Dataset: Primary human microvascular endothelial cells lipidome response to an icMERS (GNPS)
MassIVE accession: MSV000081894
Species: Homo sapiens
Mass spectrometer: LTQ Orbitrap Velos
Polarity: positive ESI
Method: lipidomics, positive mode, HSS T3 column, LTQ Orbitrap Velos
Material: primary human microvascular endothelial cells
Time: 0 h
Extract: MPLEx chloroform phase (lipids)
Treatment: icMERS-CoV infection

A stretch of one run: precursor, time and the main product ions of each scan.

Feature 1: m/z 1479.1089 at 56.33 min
| m/z | rel. int. |
|---|---|
| 692.7115 | 8 |
| 693.6296 | 6 |
| 718.6395 | 100 |
| 719.6632 | 86 |
| 732.7926 | 16 |
| 733.7614 | 11 |
| 745.7070 | 6 |
| 760.6309 | 68 |
| 761.7036 | 60 |
| 774.6714 | 9 |
| 775.7656 | 12 |
| 786.7315 | 5 |
| 787.6833 | 4 |
| 902.7897 | 5 |
| 943.9503 | 6 |
| 944.7582 | 11 |
| 1419.6052 | 5 |
| 1420.2574 | 10 |

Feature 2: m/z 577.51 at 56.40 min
| m/z | rel. int. |
|---|---|
| 123.1464 | 7 |
| 135.1079 | 9 |
| 137.1116 | 6 |
| 149.1669 | 7 |
| 151.1493 | 7 |
| 165.1226 | 6 |
| 237.1935 | 9 |
| 239.2157 | 42 |
| 247.2420 | 18 |
| 265.2718 | 100 |
| 266.2289 | 4 |
| 267.2868 | 4 |
| 321.3231 | 26 |
| 341.3820 | 4 |
| 503.6137 | 15 |
| 521.5710 | 8 |
| 558.5618 | 5 |
| 559.5870 | 24 |

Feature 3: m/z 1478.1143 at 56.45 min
| m/z | rel. int. |
|---|---|
| 692.6067 | 14 |
| 706.5037 | 4 |
| 718.6461 | 100 |
| 719.4399 | 2 |
| 726.5096 | 2 |
| 732.6624 | 12 |
| 734.5954 | 5 |
| 744.6676 | 8 |
| 760.7173 | 72 |
| 774.6832 | 17 |
| 786.7023 | 17 |
| 800.7081 | 4 |
| 845.7932 | 3 |
| 943.7258 | 8 |
| 969.7354 | 3 |
| 1418.8345 | 7 |
| 1459.8943 | 2 |

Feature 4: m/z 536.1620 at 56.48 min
| m/z | rel. int. |
|---|---|
| 147.0651 | 17 |
| 149.0443 | 44 |
| 167.0549 | 5 |
| 221.0837 | 13 |
| 223.0629 | 10 |
| 225.0422 | 3 |
| 239.0940 | 4 |
| 281.0501 | 100 |
| 299.0607 | 66 |
| 326.9647 | 12 |
| 341.0165 | 16 |
| 344.9753 | 15 |
| 355.0685 | 3 |
| 359.0273 | 10 |
| 415.0353 | 51 |
| 503.1060 | 3 |

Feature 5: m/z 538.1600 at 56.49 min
| m/z | rel. int. |
|---|---|
| 147.0649 | 24 |
| 149.0442 | 68 |
| 151.0409 | 20 |
| 221.0831 | 15 |
| 223.0648 | 13 |
| 281.0501 | 80 |
| 282.0502 | 36 |
| 283.0472 | 100 |
| 299.0605 | 51 |
| 300.0611 | 24 |
| 301.0578 | 67 |
| 328.9621 | 17 |
| 343.0136 | 19 |
| 346.9727 | 18 |
| 361.0252 | 13 |
| 415.0347 | 13 |
| 416.0359 | 12 |
| 417.0333 | 87 |

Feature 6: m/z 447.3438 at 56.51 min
| m/z | rel. int. |
|---|---|
| 83.0967 | 2 |
| 85.1162 | 25 |
| 99.1048 | 20 |
| 141.1313 | 78 |
| 149.0124 | 6 |
| 289.0990 | 100 |
| 307.2249 | 34 |
| 335.3605 | 2 |

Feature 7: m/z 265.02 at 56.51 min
| m/z | rel. int. |
|---|---|
| 95.0849 | 1 |
| 248.9871 | 1 |
| 249.9946 | 1 |
| 265.0189 | 100 |

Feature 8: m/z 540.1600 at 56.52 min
| m/z | rel. int. |
|---|---|
| 147.0651 | 18 |
| 149.0443 | 48 |
| 150.0432 | 13 |
| 151.0410 | 36 |
| 223.0790 | 13 |
| 281.0500 | 28 |
| 282.0506 | 31 |
| 283.0473 | 100 |
| 284.0477 | 30 |
| 285.0443 | 40 |
| 299.0603 | 18 |
| 300.0614 | 15 |
| 301.0578 | 73 |
| 302.0578 | 21 |
| 303.0555 | 23 |
| 417.0338 | 23 |
| 418.0329 | 21 |
| 419.0311 | 69 |

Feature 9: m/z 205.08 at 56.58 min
| m/z | rel. int. |
|---|---|
| 125.8905 | 53 |
| 194.9754 | 100 |
| 194.9955 | 58 |

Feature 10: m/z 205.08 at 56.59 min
| m/z | rel. int. |
|---|---|
| 121.1311 | 2 |
| 135.1340 | 3 |
| 149.0036 | 100 |
| 164.0253 | 5 |
| 187.1700 | 3 |
| 195.0339 | 20 |
| 205.0809 | 2 |

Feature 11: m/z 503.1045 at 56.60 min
| m/z | rel. int. |
|---|---|
| 110.0593 | 5 |
| 147.0651 | 20 |
| 149.0443 | 51 |
| 167.0547 | 6 |
| 221.0834 | 14 |
| 236.1999 | 14 |
| 239.0939 | 4 |
| 264.2675 | 100 |
| 265.2708 | 20 |
| 281.0499 | 52 |
| 299.0604 | 34 |
| 326.9643 | 16 |
| 341.0166 | 12 |
| 344.9750 | 18 |
| 359.0269 | 9 |
| 376.3189 | 18 |
| 377.3213 | 5 |
| 415.0350 | 25 |

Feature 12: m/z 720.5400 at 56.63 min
| m/z | rel. int. |
|---|---|
| 184.0973 | 9 |
| 577.6637 | 10 |
| 578.6788 | 17 |
| 579.5916 | 100 |
| 580.4263 | 2 |

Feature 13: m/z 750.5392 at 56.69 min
| m/z | rel. int. |
|---|---|
| 91.0536 | 12 |
| 93.0692 | 13 |
| 95.0849 | 14 |
| 105.0693 | 12 |
| 107.0850 | 11 |
| 119.0850 | 18 |
| 121.1006 | 13 |
| 129.0541 | 13 |
| 133.1006 | 13 |
| 184.0726 | 54 |
| 185.0762 | 14 |
| 203.1788 | 17 |
| 266.2830 | 9 |
| 292.2990 | 20 |
| 361.2722 | 100 |
| 364.2599 | 14 |
| 387.2876 | 70 |
| 390.2751 | 45 |

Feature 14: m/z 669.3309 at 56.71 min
| m/z | rel. int. |
|---|---|
| 277.2872 | 12 |
| 295.2493 | 97 |
| 339.9911 | 32 |
| 649.8196 | 2 |
| 650.9334 | 7 |
| 652.2339 | 100 |

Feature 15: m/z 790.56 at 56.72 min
| m/z | rel. int. |
|---|---|
| 124.9993 | 5 |
| 184.0727 | 100 |
| 185.0762 | 40 |
| 186.0770 | 41 |
| 187.0805 | 9 |

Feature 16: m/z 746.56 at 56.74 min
| m/z | rel. int. |
|---|---|
| 184.0744 | 12 |
| 603.5880 | 9 |
| 604.7904 | 19 |
| 605.5925 | 100 |

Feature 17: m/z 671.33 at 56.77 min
| m/z | rel. int. |
|---|---|
| 277.3422 | 7 |
| 279.3506 | 3 |
| 295.2566 | 51 |
| 296.3677 | 19 |
| 297.2883 | 22 |
| 340.0037 | 8 |
| 340.9929 | 9 |
| 342.0092 | 15 |
| 651.8455 | 3 |
| 652.6821 | 2 |
| 653.6071 | 27 |
| 654.3047 | 100 |

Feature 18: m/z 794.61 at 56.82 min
| m/z | rel. int. |
|---|---|
| 184.0901 | 20 |
| 652.9645 | 11 |
| 653.6736 | 100 |

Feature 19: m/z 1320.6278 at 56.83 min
| m/z | rel. int. |
|---|---|
| 367.2570 | 12 |
| 510.8184 | 14 |
| 611.7128 | 25 |
| 613.5543 | 26 |
| 628.5982 | 28 |
| 629.7220 | 28 |
| 630.6654 | 42 |
| 760.7654 | 14 |
| 791.7968 | 16 |
| 810.7186 | 76 |
| 811.7349 | 36 |
| 953.8079 | 15 |
| 954.8270 | 29 |
| 955.8804 | 12 |
| 1116.1283 | 33 |
| 1116.9702 | 28 |
| 1117.9833 | 100 |
| 1158.9717 | 14 |

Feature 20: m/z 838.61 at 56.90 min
| m/z | rel. int. |
|---|---|
| 184.0980 | 72 |
| 185.0906 | 16 |
| 186.0595 | 4 |
| 653.6110 | 100 |

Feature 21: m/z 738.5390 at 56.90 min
| m/z | rel. int. |
|---|---|
| 91.0536 | 13 |
| 93.0692 | 12 |
| 95.0849 | 13 |
| 105.0693 | 11 |
| 107.0850 | 10 |
| 119.0850 | 19 |
| 121.1006 | 12 |
| 129.0542 | 14 |
| 131.0851 | 9 |
| 133.1006 | 15 |
| 147.1162 | 9 |
| 171.1161 | 8 |
| 203.1787 | 23 |
| 269.2255 | 10 |
| 280.2987 | 29 |
| 361.2722 | 100 |
| 378.2754 | 43 |
| 389.3038 | 16 |

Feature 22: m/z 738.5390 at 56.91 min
| m/z | rel. int. |
|---|---|
| 350.2993 | 6 |
| 361.3040 | 27 |
| 364.3312 | 3 |
| 378.2907 | 100 |
| 378.9323 | 3 |
| 389.3369 | 3 |
| 390.3259 | 6 |
| 597.5551 | 2 |
| 720.6490 | 18 |

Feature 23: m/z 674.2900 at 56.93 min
| m/z | rel. int. |
|---|---|
| 295.2785 | 10 |
| 296.3543 | 14 |
| 297.2468 | 6 |
| 298.3481 | 9 |
| 309.2892 | 10 |
| 311.2850 | 30 |
| 364.2482 | 100 |
| 390.3671 | 8 |
| 392.3668 | 25 |
| 533.3206 | 7 |
| 580.9432 | 5 |
| 618.4987 | 7 |
| 627.6606 | 10 |
| 629.8431 | 5 |
| 638.7199 | 6 |
| 655.6487 | 11 |
| 656.7752 | 97 |
| 657.5547 | 53 |

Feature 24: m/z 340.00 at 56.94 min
| m/z | rel. int. |
|---|---|
| 91.0079 | 2 |
| 95.0848 | 1 |
| 104.0159 | 2 |
| 105.0238 | 2 |
| 107.0536 | 1 |
| 121.0187 | 4 |
| 124.0222 | 2 |
| 130.9910 | 29 |
| 135.1164 | 1 |
| 168.9879 | 2 |
| 196.9826 | 8 |
| 216.9879 | 2 |
| 218.9845 | 5 |
| 230.0202 | 3 |
| 263.0103 | 2 |
| 276.0417 | 35 |
| 309.9933 | 1 |
| 340.0036 | 100 |

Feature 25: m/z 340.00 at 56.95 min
| m/z | rel. int. |
|---|---|
| 81.1132 | 6 |
| 83.0307 | 3 |
| 97.0441 | 3 |
| 104.0766 | 13 |
| 124.1402 | 4 |
| 130.9590 | 4 |
| 137.0826 | 5 |
| 195.1614 | 2 |
| 197.1112 | 3 |
| 218.9865 | 15 |
| 247.7244 | 7 |
| 263.0132 | 24 |
| 266.3060 | 8 |
| 276.0705 | 100 |
| 284.1046 | 4 |
| 304.3343 | 7 |
| 321.3614 | 9 |
| 322.2536 | 28 |

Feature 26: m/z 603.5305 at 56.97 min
| m/z | rel. int. |
|---|---|
| 93.0693 | 26 |
| 95.0849 | 100 |
| 97.1006 | 55 |
| 107.0851 | 25 |
| 109.1007 | 69 |
| 111.1163 | 27 |
| 121.1007 | 73 |
| 123.1164 | 26 |
| 135.1165 | 75 |
| 137.1321 | 11 |
| 149.1320 | 36 |
| 151.1476 | 12 |
| 153.1269 | 9 |
| 163.1476 | 15 |
| 165.1632 | 11 |
| 247.2413 | 25 |
| 265.2516 | 46 |
| 603.5325 | 62 |

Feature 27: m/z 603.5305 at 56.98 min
| m/z | rel. int. |
|---|---|
| 135.1270 | 8 |
| 149.1415 | 6 |
| 151.1399 | 4 |
| 163.1477 | 4 |
| 165.1721 | 4 |
| 177.1479 | 3 |
| 247.2677 | 20 |
| 265.2565 | 100 |
| 265.9189 | 4 |
| 303.2476 | 3 |
| 321.3053 | 27 |
| 323.3894 | 2 |
| 529.5121 | 18 |
| 547.5464 | 4 |
| 585.5905 | 8 |

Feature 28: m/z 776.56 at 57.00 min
| m/z | rel. int. |
|---|---|
| 184.0598 | 50 |
| 185.0585 | 12 |
| 186.0410 | 3 |
| 361.2875 | 3 |
| 364.2547 | 13 |
| 387.2843 | 37 |
| 388.2271 | 3 |
| 390.2506 | 100 |
| 390.9296 | 3 |
| 413.3698 | 6 |
| 416.2949 | 19 |
| 418.3130 | 2 |
| 591.6265 | 3 |
| 635.5321 | 6 |
| 758.5862 | 22 |

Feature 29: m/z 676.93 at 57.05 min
| m/z | rel. int. |
|---|---|
| 184.1927 | 9 |
| 283.3182 | 8 |
| 349.3796 | 7 |
| 364.3529 | 11 |
| 365.3192 | 5 |
| 367.3999 | 22 |
| 393.3516 | 8 |
| 535.5736 | 9 |
| 536.5791 | 5 |
| 537.4178 | 7 |
| 565.3093 | 6 |
| 593.5209 | 4 |
| 620.8994 | 13 |
| 621.5863 | 100 |
| 641.6027 | 5 |
| 656.1066 | 6 |
| 658.7407 | 46 |
| 659.6983 | 27 |

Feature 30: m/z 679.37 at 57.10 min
| m/z | rel. int. |
|---|---|
| 305.3280 | 9 |
| 322.0231 | 71 |
| 323.3164 | 51 |
| 567.3748 | 3 |
| 623.4694 | 16 |
| 660.9234 | 7 |
| 662.2917 | 100 |
| 662.9384 | 4 |

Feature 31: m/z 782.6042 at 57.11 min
| m/z | rel. int. |
|---|---|
| 184.0572 | 100 |
| 599.5038 | 9 |
| 627.5605 | 6 |
| 641.5355 | 70 |
| 705.6135 | 2 |
| 723.4663 | 58 |
| 739.4802 | 4 |

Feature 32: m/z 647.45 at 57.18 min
| m/z | rel. int. |
|---|---|
| 535.3319 | 75 |
| 591.3939 | 100 |
| 647.4568 | 38 |

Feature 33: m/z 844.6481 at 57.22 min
| m/z | rel. int. |
|---|---|
| 95.0849 | 3 |
| 109.1006 | 3 |
| 124.9991 | 2 |
| 184.0727 | 100 |
| 281.2464 | 75 |
| 309.2775 | 69 |
| 659.5935 | 22 |
| 703.5596 | 4 |

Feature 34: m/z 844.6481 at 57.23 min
| m/z | rel. int. |
|---|---|
| 184.0469 | 4 |
| 281.2482 | 12 |
| 309.2413 | 14 |
| 658.7948 | 5 |
| 659.6280 | 100 |
| 703.5840 | 17 |
| 786.6230 | 13 |

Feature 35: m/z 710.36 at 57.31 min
| m/z | rel. int. |
|---|---|
| 184.1320 | 13 |
| 227.1808 | 11 |
| 266.3044 | 75 |
| 283.3518 | 100 |
| 297.3639 | 56 |
| 311.3822 | 21 |
| 403.3815 | 14 |
| 478.5165 | 19 |
| 533.6580 | 13 |
| 585.6120 | 11 |
| 652.9305 | 17 |
| 653.6953 | 45 |
| 654.6653 | 76 |
| 667.7454 | 27 |
| 674.8274 | 20 |
| 691.8185 | 52 |
| 692.7325 | 59 |
| 693.7873 | 41 |

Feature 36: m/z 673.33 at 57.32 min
| m/z | rel. int. |
|---|---|
| 279.3389 | 2 |
| 295.3268 | 14 |
| 296.2919 | 19 |
| 297.2634 | 24 |
| 298.3544 | 6 |
| 342.1346 | 9 |
| 342.9892 | 5 |
| 344.0509 | 3 |
| 617.2914 | 4 |
| 637.5804 | 2 |
| 638.7768 | 2 |
| 654.5372 | 6 |
| 656.1357 | 100 |
| 656.9878 | 4 |

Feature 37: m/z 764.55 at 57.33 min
| m/z | rel. int. |
|---|---|
| 184.0504 | 13 |
| 185.0307 | 4 |
| 186.1021 | 3 |
| 280.2606 | 3 |
| 361.2900 | 8 |
| 364.1779 | 3 |
| 376.2567 | 6 |
| 378.2504 | 100 |
| 387.2609 | 41 |
| 389.2556 | 3 |
| 390.3182 | 2 |
| 404.2736 | 37 |
| 579.5292 | 10 |
| 609.4929 | 3 |
| 623.5293 | 14 |
| 746.5836 | 22 |

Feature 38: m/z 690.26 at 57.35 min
| m/z | rel. int. |
|---|---|
| 97.1009 | 4 |
| 109.0998 | 3 |
| 168.1630 | 3 |
| 184.0726 | 100 |
| 227.2000 | 8 |
| 257.3043 | 3 |
| 263.9268 | 3 |
| 283.2618 | 10 |
| 320.7763 | 3 |
| 383.9654 | 3 |
| 420.2145 | 3 |
| 549.5338 | 4 |
| 577.3409 | 4 |
| 578.3460 | 7 |
| 627.8906 | 3 |
| 633.4006 | 10 |
| 634.4061 | 14 |
| 687.6951 | 3 |

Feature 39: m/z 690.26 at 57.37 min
| m/z | rel. int. |
|---|---|
| 184.0518 | 39 |
| 227.1457 | 9 |
| 255.2300 | 6 |
| 283.3401 | 8 |
| 352.4297 | 7 |
| 364.3032 | 6 |
| 379.2654 | 7 |
| 433.4773 | 10 |
| 443.2120 | 7 |
| 549.5551 | 100 |
| 567.4082 | 6 |
| 568.5380 | 5 |
| 633.4486 | 50 |
| 634.4361 | 57 |
| 644.6165 | 6 |
| 671.6821 | 26 |
| 672.6909 | 41 |
| 673.5822 | 7 |

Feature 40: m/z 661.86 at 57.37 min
| m/z | rel. int. |
|---|---|
| 178.7858 | 2 |
| 493.2510 | 5 |
| 549.3101 | 44 |
| 550.3145 | 8 |
| 605.3726 | 100 |
| 606.3748 | 18 |

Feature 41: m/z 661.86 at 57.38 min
| m/z | rel. int. |
|---|---|
| 549.3515 | 11 |
| 550.4077 | 4 |
| 605.4021 | 100 |
| 606.4191 | 39 |
| 643.6397 | 11 |
| 644.6296 | 3 |

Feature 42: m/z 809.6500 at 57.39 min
| m/z | rel. int. |
|---|---|
| 184.0173 | 100 |
| 185.0580 | 3 |
| 625.5334 | 3 |
| 626.6100 | 5 |
| 749.6171 | 23 |
| 750.5396 | 23 |
| 751.6808 | 3 |
| 791.6851 | 14 |

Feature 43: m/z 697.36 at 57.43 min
| m/z | rel. int. |
|---|---|
| 283.2934 | 16 |
| 311.3809 | 12 |
| 323.3250 | 48 |
| 339.9958 | 19 |
| 374.0385 | 6 |
| 515.0377 | 10 |
| 573.6295 | 13 |
| 585.4442 | 7 |
| 599.6006 | 16 |
| 639.6169 | 9 |
| 640.6002 | 12 |
| 641.5303 | 87 |
| 660.5226 | 6 |
| 661.7286 | 21 |
| 662.6951 | 7 |
| 678.8518 | 29 |
| 679.8022 | 100 |
| 680.5170 | 81 |

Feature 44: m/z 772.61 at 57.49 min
| m/z | rel. int. |
|---|---|
| 184.0391 | 100 |
| 185.0414 | 23 |
| 186.0431 | 8 |
| 631.5964 | 13 |
| 649.5662 | 3 |
| 729.5212 | 24 |

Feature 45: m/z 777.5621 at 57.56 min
| m/z | rel. int. |
|---|---|
| 95.0852 | 3 |
| 97.1002 | 2 |
| 124.9985 | 2 |
| 184.0727 | 100 |
| 185.0763 | 39 |
| 186.0769 | 38 |
| 187.0806 | 8 |
| 387.2879 | 7 |
| 388.2917 | 12 |
| 389.2941 | 9 |
| 391.2792 | 4 |

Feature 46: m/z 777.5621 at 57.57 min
| m/z | rel. int. |
|---|---|
| 184.0479 | 7 |
| 185.0986 | 4 |
| 186.0425 | 3 |
| 364.3072 | 3 |
| 365.3289 | 3 |
| 387.3171 | 10 |
| 388.3016 | 15 |
| 389.2856 | 12 |
| 390.2795 | 40 |
| 391.2639 | 52 |
| 392.2565 | 30 |
| 393.2807 | 3 |
| 403.4012 | 8 |
| 421.4183 | 16 |
| 439.4083 | 4 |
| 593.5992 | 3 |
| 637.5483 | 100 |
| 760.5792 | 23 |

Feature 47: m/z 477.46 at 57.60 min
| m/z | rel. int. |
|---|---|
| 239.2089 | 7 |
| 253.1782 | 8 |
| 267.2279 | 8 |
| 281.2071 | 11 |
| 291.2110 | 6 |
| 295.2687 | 12 |
| 309.2837 | 15 |
| 323.3137 | 16 |
| 333.4019 | 6 |
| 337.3187 | 17 |
| 351.3099 | 16 |
| 365.3385 | 14 |
| 379.3415 | 16 |
| 393.3789 | 21 |
| 407.3996 | 12 |
| 421.3934 | 9 |
| 441.5115 | 10 |
| 459.4206 | 100 |

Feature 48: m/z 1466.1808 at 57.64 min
| m/z | rel. int. |
|---|---|
| 720.5944 | 95 |
| 721.5693 | 4 |
| 722.5872 | 3 |
| 734.6278 | 14 |
| 746.5635 | 100 |
| 747.3993 | 4 |
| 760.6725 | 16 |
| 903.6017 | 8 |
| 929.6349 | 9 |
| 1407.0763 | 6 |

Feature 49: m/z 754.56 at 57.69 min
| m/z | rel. int. |
|---|---|
| 266.2698 | 4 |
| 267.2853 | 3 |
| 364.3001 | 80 |
| 365.2733 | 100 |
| 366.2369 | 47 |
| 389.3208 | 22 |
| 390.3063 | 57 |
| 391.2676 | 56 |
| 392.2369 | 13 |
| 612.6042 | 3 |
| 613.5673 | 46 |
| 695.5236 | 3 |
| 735.5818 | 5 |
| 736.5750 | 43 |

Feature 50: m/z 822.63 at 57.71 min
| m/z | rel. int. |
|---|---|
| 184.0392 | 100 |
| 185.0724 | 5 |
| 639.5950 | 8 |
| 680.6658 | 3 |
| 681.6296 | 26 |
| 763.5672 | 46 |

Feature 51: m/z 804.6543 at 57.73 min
| m/z | rel. int. |
|---|---|
| 124.9992 | 4 |
| 184.0727 | 100 |
| 185.0762 | 30 |
| 186.0769 | 28 |
| 187.0807 | 5 |
| 663.5247 | 3 |

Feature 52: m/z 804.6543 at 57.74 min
| m/z | rel. int. |
|---|---|
| 184.0345 | 12 |
| 185.0451 | 4 |
| 390.3391 | 10 |
| 391.2961 | 10 |
| 392.2836 | 5 |
| 414.3546 | 7 |
| 415.3459 | 4 |
| 443.3681 | 6 |
| 444.3422 | 5 |
| 605.6520 | 7 |
| 619.6338 | 100 |
| 635.6840 | 6 |
| 663.6395 | 48 |
| 745.5927 | 10 |
| 746.6922 | 27 |
| 761.5933 | 5 |
| 786.7101 | 16 |
| 787.8204 | 4 |

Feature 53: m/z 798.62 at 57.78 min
| m/z | rel. int. |
|---|---|
| 184.0574 | 100 |
| 185.0355 | 16 |
| 186.0668 | 3 |
| 657.6317 | 2 |
| 738.6126 | 10 |
| 739.5889 | 5 |
| 755.5673 | 8 |

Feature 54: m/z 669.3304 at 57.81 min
| m/z | rel. int. |
|---|---|
| 277.2841 | 8 |
| 295.2717 | 72 |
| 339.9464 | 20 |
| 613.4888 | 2 |
| 650.5741 | 8 |
| 652.2037 | 100 |

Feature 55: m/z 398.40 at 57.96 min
| m/z | rel. int. |
|---|---|
| 338.3768 | 100 |

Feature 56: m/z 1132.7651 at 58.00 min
| m/z | rel. int. |
|---|---|
| 309.2552 | 5 |
| 610.6528 | 6 |
| 628.5894 | 72 |
| 646.6368 | 20 |
| 720.6479 | 2 |
| 721.5630 | 2 |
| 790.7451 | 10 |
| 808.1586 | 2 |
| 808.8245 | 5 |
| 952.6531 | 18 |
| 970.0557 | 4 |
| 970.8071 | 15 |
| 1114.7646 | 100 |

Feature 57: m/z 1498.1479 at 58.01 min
| m/z | rel. int. |
|---|---|
| 629.5790 | 86 |
| 721.0259 | 36 |
| 721.7087 | 77 |
| 722.8966 | 34 |
| 744.7870 | 32 |
| 747.7919 | 100 |
| 748.6982 | 82 |
| 749.5919 | 67 |
| 750.8789 | 46 |
| 752.8743 | 39 |
| 764.8654 | 99 |
| 770.5996 | 50 |
| 771.6649 | 43 |
| 776.8346 | 46 |
| 820.7332 | 35 |
| 933.7825 | 38 |
| 1439.1111 | 38 |
| 1480.1936 | 33 |

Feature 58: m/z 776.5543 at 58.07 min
| m/z | rel. int. |
|---|---|
| 184.1258 | 3 |
| 294.3444 | 2 |
| 385.3088 | 34 |
| 390.3488 | 3 |
| 392.3381 | 100 |
| 635.6249 | 4 |
| 758.6393 | 15 |

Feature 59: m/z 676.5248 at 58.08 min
| m/z | rel. int. |
|---|---|
| 313.2621 | 21 |
| 364.2599 | 100 |
| 392.2802 | 8 |
| 658.5312 | 16 |

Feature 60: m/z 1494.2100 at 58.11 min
| m/z | rel. int. |
|---|---|
| 720.6180 | 4 |
| 746.6788 | 56 |
| 747.6510 | 100 |
| 748.6172 | 51 |
| 760.6822 | 9 |
| 761.6837 | 15 |
| 762.6653 | 9 |
| 774.7205 | 2 |
| 929.6875 | 4 |
| 930.7349 | 9 |
| 931.7184 | 6 |
| 1435.1853 | 6 |
